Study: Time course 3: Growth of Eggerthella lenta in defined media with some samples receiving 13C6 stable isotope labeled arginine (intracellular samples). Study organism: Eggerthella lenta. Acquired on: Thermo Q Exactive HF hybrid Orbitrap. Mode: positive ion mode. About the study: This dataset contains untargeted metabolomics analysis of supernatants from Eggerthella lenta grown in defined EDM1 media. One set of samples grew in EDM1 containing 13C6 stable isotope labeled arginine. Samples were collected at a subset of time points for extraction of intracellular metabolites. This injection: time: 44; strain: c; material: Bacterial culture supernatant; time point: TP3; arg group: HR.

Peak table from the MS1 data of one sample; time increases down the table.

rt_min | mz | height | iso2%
9.46 | 383.253 | 9.2e4 | -
9.46 | 103.077 | 8.5e4 | -
9.46 | 115.123 | 7.3e4 | -
9.50 | 198.177 | 1.7e5 | -
9.50 | 459.249 | 1.5e5 | -
9.50 | 85.076 | 5.8e4 | -
9.51 | 133.032 | 4.6e4 | -
9.53 | 129.102 | 2.3e5 | -
9.53 | 153.133 | 1.6e5 | -
9.53 | 60.064 | 5.6e4 | -
9.54 | 110.071 | 5.4e5 | -
9.54 | 214.032 | 3.8e5 | -
9.54 | 214.112 | 2.1e5 | -
9.54 | 196.179 | 1.9e5 | -
9.54 | 169.095 | 1.7e5 | -
9.54 | 301.098 | 1.7e5 | -
9.54 | 122.097 | 1.0e5 | -
9.54 | 283.171 | 8.6e4 | -
9.54 | 162.097 | 8.2e4 | -
9.54 | 196.187 | 5.7e4 | -
9.55 | 213.213 | 1.7e5 | -
9.55 | 157.074 | 6.1e4 | -
9.56 | 117.104 | 1.4e5 | -
9.56 | 255.186 | 1.4e5 | -
9.56 | 195.122 | 5.9e4 | -
9.56 | 106.050 | 5.7e4 | -
9.56 | 95.060 | 4.4e4 | -
9.57 | 214.109 | 3.5e5 | -
9.57 | 70.065 | 3.1e5 | -
9.57 | 105.045 | 2.0e5 | -
9.57 | 140.118 | 1.5e5 | -
9.57 | 150.113 | 5.6e4 | -
9.57 | 130.159 | 5.3e4 | -
9.57 | 159.121 | 4.8e4 | -
9.58 | 77.039 | 6.8e5 | -
9.58 | 214.105 | 4.9e5 | -
9.58 | 119.100 | 2.8e5 | -
9.58 | 139.111 | 2.5e5 | -
9.58 | 197.134 | 1.3e5 | -
9.58 | 102.093 | 1.3e5 | -
9.58 | 122.084 | 1.1e5 | -
9.58 | 123.092 | 1.0e5 | -
9.58 | 117.139 | 7.8e4 | -
9.58 | 275.221 | 7.1e4 | -
9.58 | 154.045 | 4.8e4 | -
9.59 | 160.096 | 2.5e5 | -
9.59 | 98.071 | 6.7e4 | -
9.59 | 493.157 | 6.3e4 | -
9.59 | 395.180 | 6.2e4 | -
9.59 | 387.987 | 4.6e4 | -
9.59 | 136.107 | 4.0e4 | -
9.59 | 170.129 | 3.9e4 | -
9.60 | 378.032 | 4.0e4 | -
9.61 | 140.996 | 1.2e5 | -
9.62 | 60.045 | 4.4e5 | -
9.62 | 179.124 | 1.9e5 | -
9.62 | 214.064 | 1.4e5 | -
9.62 | 182.123 | 7.0e4 | -
9.62 | 88.095 | 4.7e4 | -
9.63 | 389.988 | 4.5e4 | -
9.64 | 86.060 | 1.4e5 | -
9.64 | 182.124 | 7.3e4 | -
9.64 | 282.058 | 7.1e4 | -
9.64 | 200.074 | 4.1e4 | -
9.66 | 214.150 | 2.9e5 | -
9.66 | 161.970 | 6.7e4 | -
9.66 | 350.858 | 4.9e4 | -
9.67 | 143.959 | 2.6e5 | -
9.67 | 216.073 | 5.3e4 | -
9.67 | 185.989 | 5.0e4 | -
9.67 | 106.050 | 4.8e4 | -
9.68 | 196.166 | 3.7e5 | -
9.68 | 60.045 | 3.4e5 | -
9.68 | 236.957 | 9.9e4 | -
9.68 | 116.972 | 8.7e4 | -
9.68 | 335.037 | 4.4e4 | -
9.68 | 238.952 | 3.9e4 | -
9.69 | 196.162 | 2.8e5 | -
9.69 | 186.981 | 2.8e5 | -
9.69 | 198.177 | 2.6e5 | -
9.69 | 139.988 | 2.6e5 | -
9.69 | 145.955 | 9.7e4 | -
9.69 | 293.908 | 9.1e4 | -
9.69 | 98.961 | 7.0e4 | -
9.69 | 114.956 | 4.6e4 | -
9.69 | 391.885 | 4.3e4 | -
9.70 | 139.123 | 2.3e5 | -
9.70 | 140.996 | 1.7e5 | -
9.70 | 136.062 | 1.6e5 | -
9.70 | 145.170 | 1.4e5 | -
9.70 | 213.208 | 9.9e4 | -
9.70 | 215.080 | 9.4e4 | -
9.70 | 214.977 | 9.1e4 | -
9.70 | 141.984 | 8.4e4 | -
9.70 | 113.107 | 7.2e4 | -
9.70 | 64.016 | 5.0e4 | -
9.70 | 220.171 | 4.2e4 | -
9.70 | 184.182 | 4.0e4 | -
9.70 | 143.118 | 3.9e4 | -
9.71 | 72.081 | 6.9e5 | -
